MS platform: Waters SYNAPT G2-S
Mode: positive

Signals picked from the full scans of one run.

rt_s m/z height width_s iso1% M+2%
287 399.858 2.4e2 18 - -
287 149.013 1.9e2 12 - -
288 269.059 3.1e2 11 - -
288 194.155 3.0e2 10 - -
288 268.882 3.0e2 15 - -
288 305.950 2.7e2 21 - -
288 242.881 2.6e2 18 - -
288 307.876 2.3e2 10 - -
289 271.136 6.5e2 20 - -
289 268.985 6.0e2 12 - -
289 153.005 3.7e2 7 - -
289 243.030 3.6e2 12 - -
289 322.137 3.3e2 12 - -
289 152.980 3.3e2 8 - -
289 268.066 3.2e2 11 - -
289 167.960 3.1e2 20 - -
289 283.934 3.0e2 28 - -
289 262.854 3.0e2 28 - -
289 344.864 3.0e2 10 - -
289 329.967 2.3e2 17 - -
289 256.113 1.7e2 11 - -
290 341.124 4.4e2 9 - -
290 271.889 2.8e2 23 - -
290 193.932 2.5e2 21 - -
290 242.098 2.3e2 18 - -
290 140.958 2.2e2 10 - -
290 314.114 1.7e2 11 - -
291 282.930 8.8e2 57 - -
291 284.936 3.7e2 7 - -
291 240.883 3.4e2 16 - -
291 318.794 2.5e2 19 - -
291 318.931 2.0e2 10 - -
291 187.056 2.0e2 9 - -
292 254.928 7.0e2 30 - -
292 312.889 4.7e2 35 - -
292 251.914 3.8e2 22 - -
292 246.902 2.4e2 14 - -
292 220.941 2.1e2 9 - -
293 436.776 1.1e3 5 - -
293 131.006 4.4e2 16 - -
293 300.940 3.5e2 18 - -
293 115.980 2.6e2 5 - -
293 468.816 1.8e2 4 - -
294 224.959 7.9e2 10 - -
294 872.545 5.4e2 5 - -
294 228.197 2.4e2 8 - -
294 438.863 2.4e2 7 - -
295 312.933 3.6e2 23 - -
295 395.881 3.5e2 50 - -
295 389.855 3.0e2 8 - -
295 158.155 3.0e2 12 - -
295 360.909 3.0e2 9 - -
295 310.119 2.4e2 8 - -
296 100.933 4.0e2 10 - -
296 270.962 3.5e2 6 - -
296 136.985 2.9e2 15 - -
296 213.021 2.8e2 18 - -
296 250.182 2.8e2 19 - -
296 379.192 2.6e2 13 - -
296 191.032 2.4e2 10 - -
296 303.880 2.2e2 9 - -
296 122.970 2.2e2 20 - -
296 151.025 2.1e2 8 - -
296 202.228 2.0e2 10 - -
296 288.861 1.6e2 16 - -
297 299.924 5.2e2 16 - -
297 248.941 4.7e2 7 - -
297 237.172 3.2e2 14 - -
297 116.029 2.8e2 14 - -
297 332.878 2.8e2 6 - -
297 268.917 2.4e2 8 - -
297 297.887 2.0e2 13 - -
298 366.925 5.0e2 14 - -
298 218.908 4.4e2 17 - -
298 192.889 4.3e2 39 - -
298 153.004 3.7e2 7 - -
298 342.832 3.6e2 20 - -
298 144.031 3.4e2 44 - -
298 194.155 2.8e2 9 - -
298 234.186 2.7e2 18 - -
298 352.879 2.3e2 9 - -
298 340.983 2.2e2 13 - -
299 379.835 4.7e2 80 - -
299 336.889 4.1e2 25 - -
299 268.064 3.7e2 5 - -
299 256.930 3.7e2 5 - -
299 292.073 2.9e2 8 - -
299 225.013 2.0e2 7 - -
300 246.937 5.9e2 48 - -
300 367.884 3.9e2 14 - -
300 232.893 3.8e2 7 - -
300 223.964 3.0e2 5 - -
300 275.941 3.0e2 12 - -
300 119.087 2.8e2 6 - -
300 269.918 2.8e2 8 - -
300 332.918 2.0e2 6 - -
301 218.940 5.3e2 44 - -
301 204.922 4.1e2 15 - -
301 287.938 3.7e2 10 - -
301 279.913 3.0e2 16 - -
301 264.195 2.6e2 9 - -
301 110.010 2.4e2 15 - -
301 397.841 1.7e2 7 - -
302 205.954 4.3e2 32 - -
302 274.940 3.6e2 4 - -
303 266.884 7.9e2 81 - -
303 392.878 3.9e2 23 - -
303 100.957 3.4e2 5 - -
303 341.125 3.1e2 17 - -
303 194.892 3.0e2 7 - -
303 400.921 1.8e2 13 - -
304 354.859 6.3e2 24 - -
304 257.935 5.7e2 40 - -
304 152.980 3.3e2 6 - -
304 306.916 3.3e2 9 - -
304 426.905 3.0e2 20 - -
304 194.007 2.4e2 10 - -
304 124.957 1.9e2 10 - -
304 258.931 1.8e2 9 - -
306 181.985 4.1e2 31 - -
306 244.939 3.4e2 7 - -
306 209.982 2.9e2 10 - -
306 250.912 2.8e2 13 - -
306 317.047 2.6e2 9 - -
306 322.133 2.4e2 13 - -
306 344.860 2.3e2 11 - -
306 319.083 2.2e2 9 - -
306 143.919 2.2e2 9 - -
306 154.989 1.8e2 7 - -
306 165.982 1.6e2 8 - -
307 145.035 4.5e2 53 - -
307 276.233 3.8e2 27 - -
307 318.793 2.4e2 10 - -
307 383.812 2.4e2 23 - -
307 269.054 2.2e2 6 - -
307 257.856 1.8e2 10 - -
308 208.983 7.3e2 30 - -
308 207.920 3.6e2 32 - -
308 278.905 2.9e2 26 - -
308 275.939 2.8e2 52 - -
308 140.962 2.7e2 7 - -
308 327.020 2.2e2 12 - -
308 262.854 2.1e2 5 - -
309 103.010 8.7e2 51 - -
309 283.933 3.6e2 11 - -
309 332.879 3.3e2 17 - -
309 195.956 2.6e2 7 - -
309 264.199 2.2e2 9 - -
309 141.921 1.6e2 17 - -
310 248.942 6.2e2 10 - -
310 366.844 3.4e2 16 - -
310 382.862 2.6e2 11 - -
310 414.854 2.2e2 18 - -
311 228.082 7.2e2 6 - -
311 200.087 5.1e2 6 - -
311 121.020 3.3e2 19 - -
311 159.006 3.1e2 15 - -
311 498.834 1.9e2 17 - -
312 212.038 8.1e2 5 - -
312 187.056 7.1e2 10 - -
312 174.994 5.1e2 16 - -
312 264.983 3.9e2 13 - -
312 249.940 3.9e2 4 - -
312 300.899 3.4e2 31 - -
312 194.887 2.9e2 7 - -
312 281.091 2.6e2 9 - -
312 214.016 2.5e2 17 - -
312 283.928 2.4e2 13 - -
312 285.893 2.2e2 6 - -
312 242.879 1.9e2 12 - -
313 132.004 2.5e2 5 - -
313 432.842 2.4e2 21 - -
313 205.913 2.0e2 6 - -
314 212.971 4.0e2 21 - -
314 133.969 3.8e2 18 - -
314 251.912 3.0e2 22 - -
314 287.933 2.8e2 9 - -
314 225.012 2.5e2 11 - -
315 172.935 4.4e2 73 - -
315 144.036 4.4e2 18 - -
315 239.958 4.0e2 29 - -
315 274.937 3.9e2 14 - -
315 178.923 3.4e2 46 - -
315 288.975 3.0e2 11 - -
315 195.186 2.7e2 12 - -
315 335.170 2.3e2 8 - -
316 224.928 5.2e2 28 - -
316 249.941 3.7e2 22 - -
316 131.007 3.7e2 13 - -
316 240.881 3.3e2 12 - -
316 158.963 3.1e2 23 - -
316 401.240 2.8e2 9 - -
316 272.940 2.6e2 12 - -
317 168.955 3.8e2 23 - -
317 248.941 3.8e2 10 - -
317 252.019 3.6e2 8 - -
317 410.860 3.5e2 28 - -
317 324.883 3.1e2 13 - -
317 178.952 3.0e2 7 - -
317 123.082 2.1e2 8 - -
